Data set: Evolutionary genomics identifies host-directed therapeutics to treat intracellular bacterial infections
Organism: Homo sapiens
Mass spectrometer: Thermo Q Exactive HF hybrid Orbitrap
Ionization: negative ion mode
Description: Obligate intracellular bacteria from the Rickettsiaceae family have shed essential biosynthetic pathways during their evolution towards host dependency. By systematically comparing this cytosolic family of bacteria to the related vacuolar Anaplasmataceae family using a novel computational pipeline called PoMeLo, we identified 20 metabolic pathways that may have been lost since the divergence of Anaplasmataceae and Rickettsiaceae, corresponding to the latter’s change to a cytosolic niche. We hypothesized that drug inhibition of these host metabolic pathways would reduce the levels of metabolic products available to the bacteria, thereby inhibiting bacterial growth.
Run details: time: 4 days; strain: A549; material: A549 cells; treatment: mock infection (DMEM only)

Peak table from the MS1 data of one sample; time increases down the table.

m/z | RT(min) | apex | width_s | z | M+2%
724.4883 | 9.11 | 1.9e5 | 7 | - | -
723.6155 | 9.12 | 3.6e5 | 4 | 1 | -
849.6335 | 9.12 | 3.4e5 | 8 | - | -
350.2424 | 9.13 | 6.7e5 | 7 | - | -
350.0054 | 9.13 | 5.4e5 | 7 | 2 | -
765.6538 | 9.13 | 2.3e5 | 4 | - | -
1437.9083 | 9.13 | 2.3e5 | 5 | - | -
630.3690 | 9.13 | 1.7e5 | 5 | - | -
349.9917 | 9.13 | 8.0e5 | 7 | 2 | -
1399.7618 | 9.13 | 5.6e5 | 7 | - | -
1503.9455 | 9.13 | 4.5e5 | 9 | - | -
893.6818 | 9.13 | 2.5e5 | 11 | - | -
383.1748 | 9.13 | 1.9e5 | 12 | - | -
700.4828 | 9.14 | 1.4e6 | 6 | 2 | -
301.7909 | 9.14 | 1.1e6 | 2 | - | -
298.1300 | 9.14 | 6.6e5 | 59 | - | -
316.1041 | 9.14 | 2.8e5 | 14 | - | -
445.3539 | 9.14 | 2.7e5 | 10 | 1 | -
609.5582 | 9.14 | 1.8e5 | 11 | - | -
764.5807 | 9.14 | 1.7e5 | 7 | - | -
763.6468 | 9.15 | 1.4e6 | 5 | 1 | -
878.6673 | 9.15 | 3.1e5 | 4 | - | -
1405.9851 | 9.15 | 2.4e5 | 6 | - | -
882.6979 | 9.15 | 2.2e5 | 6 | - | -
473.2825 | 9.15 | 1.9e5 | 9 | - | -
766.6212 | 9.15 | 1.7e5 | 8 | - | -
749.6312 | 9.16 | 1.2e6 | 6 | 1 | 18
746.6318 | 9.16 | 6.0e5 | 6 | 1 | -
789.6625 | 9.16 | 4.1e5 | 6 | 1 | -
344.1355 | 9.16 | 6.6e5 | 14 | 1 | -
777.5937 | 9.16 | 5.2e5 | 33 | - | -
775.6470 | 9.16 | 4.1e5 | 6 | 1 | -
713.9927 | 9.16 | 2.7e5 | 7 | - | -
744.4570 | 9.16 | 1.8e5 | 9 | - | -
772.6474 | 9.17 | 2.3e5 | 7 | 1 | -
595.5425 | 9.17 | 1.9e5 | 7 | - | -
720.6894 | 9.18 | 1.1e6 | 5 | 1 | 16
706.6731 | 9.18 | 8.1e5 | 6 | 1 | 20
703.6737 | 9.18 | 4.4e5 | 5 | 1 | -
493.3596 | 9.18 | 3.0e5 | 12 | - | -
